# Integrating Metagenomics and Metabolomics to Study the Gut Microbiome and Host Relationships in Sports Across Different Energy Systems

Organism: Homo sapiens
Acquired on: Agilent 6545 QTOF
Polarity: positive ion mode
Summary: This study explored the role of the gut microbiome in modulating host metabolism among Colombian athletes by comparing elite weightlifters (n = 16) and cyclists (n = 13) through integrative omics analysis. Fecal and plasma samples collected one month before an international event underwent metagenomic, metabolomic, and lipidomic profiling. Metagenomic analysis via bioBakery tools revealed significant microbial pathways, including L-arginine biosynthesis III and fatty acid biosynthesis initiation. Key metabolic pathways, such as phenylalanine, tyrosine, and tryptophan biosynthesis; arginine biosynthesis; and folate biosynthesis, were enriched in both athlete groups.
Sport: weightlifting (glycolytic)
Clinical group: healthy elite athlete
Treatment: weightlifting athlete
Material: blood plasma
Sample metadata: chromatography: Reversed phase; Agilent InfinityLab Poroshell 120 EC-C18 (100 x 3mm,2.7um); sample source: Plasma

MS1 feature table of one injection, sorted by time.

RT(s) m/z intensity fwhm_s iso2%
14 68.982 1.3e3 7 -
22 56.943 1.3e3 4 -
25 102.013 1.7e3 6 -
26 381.298 1.2e3 18 -
29 72.946 2.9e3 4 -
29 84.938 1.5e3 5 -
29 90.903 1.2e3 12 -
30 85.945 2.5e3 9 -
30 99.959 1.9e3 23 -
32 68.999 7.7e3 3 -
32 88.990 4.7e3 3 -
33 959.965 6.0e3 4 -
36 492.913 7.7e3 3 -
36 164.930 3.7e3 4 -
36 175.119 2.6e3 9 -
36 612.825 2.4e3 5 -
37 279.057 7.7e3 3 -
37 369.009 5.5e3 3 -
37 389.972 2.4e3 4 -
37 138.054 2.1e3 3 -
37 345.983 1.9e3 3 -
38 85.029 7.5e3 4 -
38 485.360 4.8e3 4 -
38 142.087 4.5e3 4 -
38 126.030 3.5e3 3 -
38 194.118 3.0e3 3 -
38 241.155 2.3e3 4 -
38 100.076 1.9e3 4 -
38 188.129 1.8e3 3 -
38 271.090 1.7e3 4 -
39 123.044 7.5e3 3 -
39 88.040 6.9e3 9 -
39 682.063 5.5e3 5 -
39 130.050 4.9e3 7 -
39 324.001 4.8e3 6 -
39 135.044 3.5e3 4 -
39 142.050 3.4e3 9 -
39 77.039 2.8e3 3 -
39 141.041 2.7e3 3 -
39 115.070 1.8e3 11 -
39 147.044 1.8e3 4 -
39 937.208 1.6e3 4 -
39 100.039 1.5e3 12 -
40 968.143 7.6e3 7 -
40 294.134 6.3e3 11 -
40 104.071 6.3e3 10 -
40 188.079 5.6e3 9 -
40 134.045 5.2e3 12 -
40 915.227 4.9e3 5 -
40 119.049 4.0e3 4 -
40 133.091 3.9e3 11 -
40 990.127 3.7e3 4 -
40 698.037 2.7e3 6 -
40 367.992 2.6e3 6 -
40 146.045 2.6e3 9 -
40 133.100 2.5e3 8 -
40 923.218 2.2e3 5 -
40 939.192 1.5e3 5 -
40 950.176 1.5e3 5 -
40 115.080 1.4e3 9 -
40 355.012 1.3e3 5 -
41 901.237 6.2e3 9 -
41 609.147 4.0e3 8 -
41 928.194 3.6e3 8 -
41 349.018 3.4e3 14 -
41 162.079 2.1e3 7 -
41 342.015 1.9e3 17 -
41 264.988 1.5e3 16 -
41 339.976 1.5e3 7 -
41 1005.084 1.4e3 5 -
41 162.090 1.3e3 10 -
41 133.113 1.2e3 11 -
41 60.045 1.2e3 12 -
42 983.103 4.2e3 8 -
42 189.087 4.1e3 8 -
42 129.066 2.8e3 8 -
42 143.082 2.7e3 9 -
42 287.055 2.7e3 7 -
42 203.103 2.4e3 10 -
42 872.186 2.0e3 8 -
42 136.931 1.7e3 8 -
42 56.057 1.3e3 11 -
43 187.071 7.9e3 14 -
43 235.093 6.5e3 26 -
43 636.104 2.5e3 7 -
43 271.051 2.4e3 7 -
43 158.045 1.7e3 11 -
43 84.961 1.6e3 5 -
43 625.142 1.3e3 7 -
44 161.088 7.2e3 6 -
44 662.059 2.0e3 16 -
44 289.061 1.4e3 14 -
45 158.963 1.6e3 5 -
45 111.056 1.2e3 12 -
46 691.013 2.8e3 15 -
46 174.009 2.3e3 15 -
46 97.076 2.3e3 13 -
46 111.091 1.7e3 10 -
46 90.903 1.4e3 18 -
46 351.014 1.4e3 10 -
47 133.008 7.1e3 4 -
47 224.128 6.8e3 5 -
47 85.028 6.6e3 8 -
47 133.032 6.0e3 4 -
47 145.049 4.0e3 3 -
47 142.086 3.9e3 7 -
47 141.065 2.6e3 4 -
47 344.015 2.4e3 4 -
47 300.024 1.9e3 11 -
47 130.086 1.9e3 4 -
47 142.992 1.4e3 5 -
47 115.979 1.4e3 14 -
47 99.003 1.3e3 12 -
47 128.986 1.2e3 8 -
47 258.030 1.2e3 19 -
47 139.002 1.2e3 8 -
47 788.987 1.2e3 12 -
47 647.022 1.2e3 34 -
48 114.997 7.2e3 4 -
48 241.155 5.2e3 10 -
48 112.100 4.8e3 27 -
48 243.006 4.3e3 31 -
48 230.158 4.3e3 4 -
48 113.034 3.9e3 3 -
48 111.008 2.9e3 4 -
48 99.092 2.2e3 16 -
48 262.129 1.9e3 6 -
48 229.999 1.6e3 20 -
48 56.965 1.4e3 6 -
48 248.149 1.4e3 5 -
48 130.967 1.2e3 9 -
49 527.084 7.8e3 3 -
49 819.173 5.0e3 4 -
49 137.060 4.3e3 4 -
49 117.057 3.8e3 3 -
49 108.081 3.6e3 5 -
49 105.045 2.7e3 4 -
49 329.095 2.7e3 4 -
49 91.055 1.9e3 6 -
49 171.022 1.7e3 18 -
49 261.059 1.6e3 8 -
49 174.076 1.5e3 4 -
49 677.049 1.2e3 9 -
50 231.056 1.7e3 16 -
51 136.099 3.9e3 6 -
51 692.019 3.0e3 39 -
51 348.018 2.1e3 13 -
52 157.006 1.9e3 21 -
53 136.039 3.6e3 5 -
53 154.050 2.8e3 5 -
53 86.096 1.4e3 13 -
54 153.066 8.1e3 5 -
54 108.045 2.9e3 5 -
54 110.060 1.3e3 4 -
55 276.145 3.8e3 5 -
55 70.066 2.0e3 7 -
55 257.113 2.0e3 4 -
55 368.998 1.3e3 13 -
56 477.105 7.7e3 6 -
56 142.086 3.7e3 5 -
56 260.150 1.2e3 5 -
56 769.194 1.2e3 7 -
56 663.070 1.2e3 9 -
59 159.065 2.2e3 6 -
59 144.102 2.1e3 6 -
59 85.028 1.8e3 8 -
60 113.107 1.6e3 26 -
62 262.165 5.5e3 7 -
65 79.006 1.6e3 8 -
65 73.937 1.2e3 7 -
67 70.942 2.3e3 7 -
69 151.061 3.5e3 7 -
70 294.153 1.4e3 8 -
70 401.945 1.2e3 7 -
70 114.972 1.2e3 14 -
71 170.914 2.0e3 29 -
71 84.937 1.9e3 4 -
71 110.035 1.2e3 8 -
72 132.088 7.3e3 13 -
72 137.046 1.2e3 7 -
73 158.963 1.6e3 16 -
75 317.086 1.4e3 13 -
76 60.987 7.6e3 385 -
77 75.945 2.6e3 21 -
77 121.074 1.3e3 27 -
77 389.994 1.2e3 11 -
78 89.940 1.9e3 18 -
80 146.060 4.8e3 6 -
80 120.044 2.8e3 7 -
80 293.145 2.6e3 13 -
80 240.102 1.7e3 5 -
80 174.055 1.2e3 7 -
81 136.076 3.2e3 7 -
81 192.065 1.4e3 7 -
81 209.092 1.2e3 8 -
82 112.050 2.5e3 7 -
82 119.089 1.8e3 11 -
82 149.060 1.5e3 8 -
83 102.046 7.8e3 6 -
83 105.070 4.5e3 6 -
83 79.054 3.1e3 5 -
83 104.070 2.5e3 7 -
83 104.077 2.1e3 8 -
83 117.057 1.7e3 6 -
84 121.065 3.9e3 8 -
84 511.089 2.4e3 6 -
85 121.105 3.8e3 7 -
85 102.092 1.6e3 6 -
85 118.097 1.5e3 26 -
85 102.947 1.3e3 31 -
86 100.956 1.9e3 12 -
88 132.077 3.9e3 29 -
88 315.129 1.3e3 18 -
90 311.124 1.5e3 6 -
92 93.984 2.0e3 49 -
97 77.941 1.4e3 14 -
97 97.952 1.3e3 6 -
98 73.945 7.0e3 54 -
100 99.958 1.5e3 56 -
100 74.060 1.5e3 9 -
101 181.072 1.6e3 4 -
101 99.967 1.3e3 404 -
106 140.952 1.5e3 8 -
106 353.267 1.2e3 25 -
107 88.932 7.3e3 136 -
107 924.015 4.1e3 395 -
107 180.088 4.0e3 8 -
107 106.992 3.4e3 8 -
108 384.114 1.5e3 9 -
108 122.054 1.4e3 10 -
108 108.914 1.2e3 5 -
111 121.072 1.2e3 26 -
112 232.154 3.0e3 7 -
112 72.946 2.6e3 60 -
113 105.935 5.6e3 63 -
114 106.942 2.8e3 23 -
116 87.924 1.7e3 24 -
116 121.028 1.7e3 5 -
117 331.046 1.2e3 11 -
119 98.060 3.0e3 5 -
119 315.114 1.2e3 30 -
121 232.155 3.2e3 7 -
121 117.935 1.6e3 7 -
121 156.974 1.3e3 14 -
121 303.025 1.3e3 27 -
123 86.937 1.3e3 9 -
128 99.958 1.4e3 17 -
129 85.945 2.6e3 87 -
129 118.098 1.2e3 31 -
129 195.113 5.2e3 5 -
131 77.039 1.5e3 8 -
132 293.114 1.6e3 11 -
132 97.953 1.5e3 10 -
134 71.930 5.9e3 6 -
134 118.943 1.5e3 9 -
135 959.965 1.9e3 23 -
139 222.112 1.7e3 19 -
141 181.072 4.9e3 5 -
141 124.050 4.9e3 5 -
141 114.092 2.3e3 5 -
141 77.941 1.6e3 18 -
146 91.054 1.6e3 5 -
147 116.050 6.5e3 4 -
147 189.100 5.4e3 5 -
147 103.054 5.1e3 6 -
147 127.054 4.8e3 5 -
147 550.099 3.7e3 5 -
147 463.107 3.3e3 5 -
147 158.083 2.9e3 5 -
147 147.087 2.8e3 5 -
147 105.070 2.7e3 4 -
147 754.189 2.1e3 5 -
147 140.050 2.1e3 5 -
147 145.106 1.9e3 6 -
147 165.054 1.8e3 19 -
147 227.079 1.8e3 6 -
147 147.097 1.6e3 8 -
147 637.236 1.6e3 5 -
147 243.051 1.6e3 7 -
147 666.190 1.4e3 4 -
148 77.039 4.7e3 4 -
148 141.057 3.3e3 5 -
148 147.075 2.5e3 7 -
148 157.076 2.3e3 6 -
148 409.187 2.3e3 5 -
148 128.050 1.4e3 5 -
148 116.070 1.3e3 10 -
148 158.060 1.2e3 6 -
150 73.938 1.2e3 10 -
151 93.070 1.2e3 6 -
152 160.085 1.6e3 47 -
153 117.935 1.5e3 20 -
155 55.935 3.5e3 85 -
155 959.964 1.6e3 14 -
157 98.951 1.4e3 11 -
158 72.961 1.2e3 535 -
159 79.007 1.3e3 89 -
160 261.145 2.0e3 4 -
160 116.974 1.2e3 25 -
161 71.940 3.3e3 17 -
161 71.950 1.3e3 13 -
162 132.044 1.4e3 5 -
163 302.197 1.8e3 13 -
164 485.360 1.6e3 26 -
165 160.074 1.8e3 43 -
165 173.039 1.3e3 4 -
167 275.049 3.1e3 4 -
167 102.091 2.6e3 14 -
169 123.117 1.5e3 10 -
169 170.914 1.2e3 13 -
170 244.155 2.2e3 4 -
174 132.045 1.6e3 5 -
175 100.957 1.4e3 19 -
175 133.052 1.4e3 5 -
175 134.061 1.4e3 7 -
176 133.068 1.2e3 19 -
177 247.144 6.2e3 5 -
177 143.073 4.2e3 5 -
177 170.060 2.9e3 5 -
177 142.065 2.6e3 5 -
177 117.069 2.4e3 4 -
177 115.055 2.3e3 4 -
177 117.058 2.2e3 4 -
179 88.952 1.8e3 12 -
182 166.087 1.4e3 3 -
182 120.081 1.2e3 8 -
183 75.973 1.2e3 5 -
186 87.924 1.7e3 15 -
187 246.170 4.0e3 5 -
188 113.963 3.3e3 13 -
188 89.940 2.6e3 23 -
188 294.102 1.2e3 9 -
189 97.953 1.6e3 10 -
191 195.088 7.4e3 4 -
191 138.066 3.9e3 4 -
191 193.139 1.2e3 12 -
193 123.117 2.8e3 9 -
193 122.053 1.6e3 6 -
193 187.097 1.6e3 6 -
194 105.045 2.3e3 5 -
194 95.049 1.2e3 4 -
195 302.197 1.5e3 14 -
196 202.107 3.5e3 8 -
197 102.091 3.5e3 11 -
197 293.192 1.3e3 14 -
198 316.213 1.8e3 5 -
198 222.113 1.6e3 12 -
200 287.101 3.1e3 5 -
200 130.063 1.3e3 6 -
203 327.201 1.2e3 9 -
205 93.070 1.2e3 6 -
206 174.186 3.0e3 14 -
207 128.951 1.2e3 8 -
207 75.974 1.2e3 11 -
211 100.956 1.2e3 31 -
213 114.128 2.6e3 4 -
216 599.390 1.3e3 9 -
220 371.227 2.6e3 6 -
220 388.254 1.3e3 8 -
221 280.155 2.7e3 4 -
221 685.391 1.9e3 5 -
221 340.260 1.2e3 22 -
225 117.935 1.4e3 8 -
225 130.066 1.3e3 5 -
227 140.951 1.2e3 8 -
228 102.091 2.3e3 9 -
228 123.117 1.7e3 6 -
228 302.196 1.2e3 7 -
228 118.943 1.2e3 6 -
229 599.390 3.9e3 5 -
229 216.124 1.4e3 5 -
231 72.946 2.2e3 23 -
231 102.947 1.3e3 13 -
233 353.266 1.3e3 10 -
234 432.280 3.2e3 5 -
234 97.008 2.7e3 8 -
234 415.253 2.3e3 4 -
234 112.099 2.2e3 11 -
234 173.107 2.0e3 12 -
235 212.119 2.1e3 9 -
237 118.098 1.2e3 21 -
238 99.958 1.4e3 32 -
244 130.065 4.9e3 3 -
247 77.039 1.3e3 9 -
248 476.307 5.8e3 4 -
248 459.280 1.7e3 5 -
248 116.973 1.3e3 9 -
248 56.942 1.3e3 9 -
252 699.407 6.2e3 7 14
252 202.108 1.7e3 5 -
253 350.207 1.3e3 6 -
253 315.080 1.2e3 13 -
254 453.344 6.2e3 5 -
257 102.013 1.4e3 5 -
260 520.333 5.3e3 4 -
261 70.942 2.4e3 16 -
262 93.984 2.1e3 16 -
264 77.941 1.6e3 4 -
266 100.956 1.5e3 14 -
267 120.081 1.9e3 6 -
